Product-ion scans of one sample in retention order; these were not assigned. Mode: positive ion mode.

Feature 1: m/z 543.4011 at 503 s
```text
[135.007,1.0]
[313.287,1.3]
[333.247,1.4]
[337.114,2.5]
[499.365,1.0]
[505.308,3.5]
[506.314,1.0]
[535.307,1.0]
[541.425,16.2]
[543.403,100.0]
```

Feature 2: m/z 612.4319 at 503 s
```text
[259.039,0.8]
[269.146,1.3]
[315.106,1.4]
[317.182,1.4]
[389.178,0.8]
[447.305,0.9]
[609.362,0.9]
[609.427,2.2]
[610.433,0.9]
[612.433,100.0]
```

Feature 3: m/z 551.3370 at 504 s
```text
[449.264,7.6]
[451.282,6.0]
[477.260,9.4]
[478.264,2.9]
[493.257,3.8]
[495.266,5.9]
[548.369,2.5]
[549.321,12.5]
[549.394,4.8]
[551.334,100.0]
```

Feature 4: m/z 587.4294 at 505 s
```text
[177.056,1.2]
[261.141,1.1]
[535.319,1.5]
[541.305,3.2]
[542.306,2.8]
[583.917,1.4]
[584.404,6.8]
[584.902,3.9]
[585.453,16.2]
[587.429,100.0]
```

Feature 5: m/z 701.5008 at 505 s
```text
[310.292,0.5]
[698.465,0.5]
[699.490,1.3]
[701.500,100.0]
```

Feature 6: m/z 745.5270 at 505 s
```text
[309.291,0.6]
[310.291,0.7]
[311.295,0.5]
[365.148,0.7]
[742.507,0.8]
[743.515,2.3]
[745.528,100.0]
```

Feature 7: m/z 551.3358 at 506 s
```text
[449.264,10.2]
[450.267,3.1]
[451.276,4.1]
[452.284,2.7]
[477.257,8.5]
[478.263,3.0]
[495.274,4.3]
[549.320,6.7]
[549.385,3.9]
[551.334,100.0]
```

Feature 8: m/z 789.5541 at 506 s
```text
[309.286,0.6]
[310.293,0.9]
[365.147,0.7]
[445.247,0.6]
[786.561,1.3]
[787.546,1.8]
[789.555,100.0]
```

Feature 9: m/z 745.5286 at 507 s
```text
[742.494,0.7]
[743.519,1.2]
[745.528,100.0]
```

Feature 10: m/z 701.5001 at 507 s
```text
[698.481,0.6]
[699.494,1.2]
[701.501,100.0]
```

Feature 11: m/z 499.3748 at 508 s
```text
[158.974,3.0]
[339.235,3.5]
[496.348,4.1]
[497.294,11.6]
[497.382,28.4]
[499.374,100.0]
```

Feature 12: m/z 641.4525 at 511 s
```text
[175.137,0.8]
[305.168,5.9]
[325.205,0.8]
[637.934,1.0]
[638.435,2.2]
[638.945,1.3]
[639.367,1.3]
[639.444,5.9]
[639.934,1.5]
[641.454,100.0]
```

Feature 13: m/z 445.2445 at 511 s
```text
[179.075,8.2]
[259.047,7.9]
[315.107,5.0]
[333.116,8.5]
[343.177,5.2]
[389.178,16.4]
[390.188,5.0]
[427.370,7.0]
[443.348,100.0]
[445.246,40.1]
```

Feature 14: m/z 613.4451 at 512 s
```text
[317.182,3.2]
[611.424,21.3]
[611.926,15.0]
[613.445,100.0]
```

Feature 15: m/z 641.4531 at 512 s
```text
[117.093,1.0]
[175.137,0.5]
[233.180,0.5]
[305.165,2.4]
[325.207,0.5]
[638.454,1.7]
[638.930,0.8]
[639.424,2.6]
[639.937,0.6]
[641.453,100.0]
```

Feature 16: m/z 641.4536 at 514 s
```text
[117.094,1.0]
[175.138,0.6]
[305.163,0.9]
[505.352,0.5]
[638.430,0.8]
[639.452,1.4]
[641.453,100.0]
```

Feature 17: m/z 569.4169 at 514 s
```text
[158.968,1.0]
[226.957,1.8]
[287.155,0.8]
[322.877,1.2]
[566.419,1.0]
[567.334,1.3]
[567.390,3.8]
[567.439,1.8]
[567.895,0.9]
[569.418,100.0]
```

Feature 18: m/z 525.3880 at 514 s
```text
[522.363,4.9]
[523.374,50.9]
[525.390,100.0]
```

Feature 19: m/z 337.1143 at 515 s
```text
[335.193,10.5]
[337.114,100.0]
```

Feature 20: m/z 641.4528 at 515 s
```text
[117.094,0.6]
[305.166,1.0]
[389.261,0.6]
[447.305,0.5]
[638.436,0.7]
[639.425,0.7]
[639.470,0.8]
[641.453,100.0]
```

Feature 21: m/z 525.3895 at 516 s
```text
[211.101,6.1]
[522.364,10.4]
[523.373,100.0]
[525.388,46.8]
```

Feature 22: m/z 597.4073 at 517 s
```text
[259.120,1.5]
[261.140,6.1]
[485.363,1.5]
[539.348,1.7]
[574.402,5.6]
[574.908,3.4]
[594.421,2.2]
[595.404,2.9]
[595.464,1.6]
[597.408,100.0]
```

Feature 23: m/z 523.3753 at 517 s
```text
[520.347,1.9]
[521.358,31.3]
[523.373,100.0]
```

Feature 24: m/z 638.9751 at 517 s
```text
[175.139,45.9]
[305.163,35.4]
[313.205,32.6]
[389.260,41.6]
[447.304,32.7]
[505.346,44.4]
[621.435,36.0]
[635.454,56.2]
[636.448,46.6]
[637.447,100.0]
```

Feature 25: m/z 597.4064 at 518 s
```text
[87.048,1.8]
[261.136,10.5]
[485.363,2.9]
[561.395,1.6]
[574.408,7.1]
[574.905,7.8]
[594.402,4.9]
[594.906,3.5]
[595.408,5.5]
[597.407,100.0]
```

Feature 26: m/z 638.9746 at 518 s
```text
[175.139,38.0]
[305.171,34.5]
[331.216,27.7]
[447.298,33.5]
[505.348,32.2]
[635.452,71.7]
[636.450,43.3]
[636.495,47.0]
[637.419,96.1]
[637.452,100.0]
```

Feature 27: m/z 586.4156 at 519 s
```text
[261.160,14.7]
[402.858,14.5]
[582.902,20.7]
[583.432,100.0]
[583.912,73.5]
[584.434,60.5]
[584.909,14.8]
[586.417,50.5]
```

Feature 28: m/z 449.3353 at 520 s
```text
[447.239,3.8]
[447.307,11.1]
[449.334,100.0]
```

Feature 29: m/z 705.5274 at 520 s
```text
[184.078,4.5]
[226.958,2.3]
[365.146,23.3]
[366.150,6.3]
[702.491,3.6]
[702.534,5.5]
[703.401,2.2]
[703.502,9.7]
[703.962,2.9]
[705.529,100.0]
```

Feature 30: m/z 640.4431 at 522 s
```text
[115.078,2.2]
[305.167,2.1]
[590.396,1.1]
[590.901,1.3]
[637.433,3.8]
[637.511,1.8]
[637.939,1.4]
[638.438,2.1]
[638.935,1.6]
[640.444,100.0]
```

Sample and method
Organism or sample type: Homo sapiens
Instrument: impact
This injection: method: C18 reverse phase, positive ESI, Bruker Maxis Impact; clinical group: type 1 diabetes; extract: methanol-water (1:1); material: feces
Project: SEED Grants - - Fecal
Tags: GNPS, SEED Grants, Metabolomics, Fecal
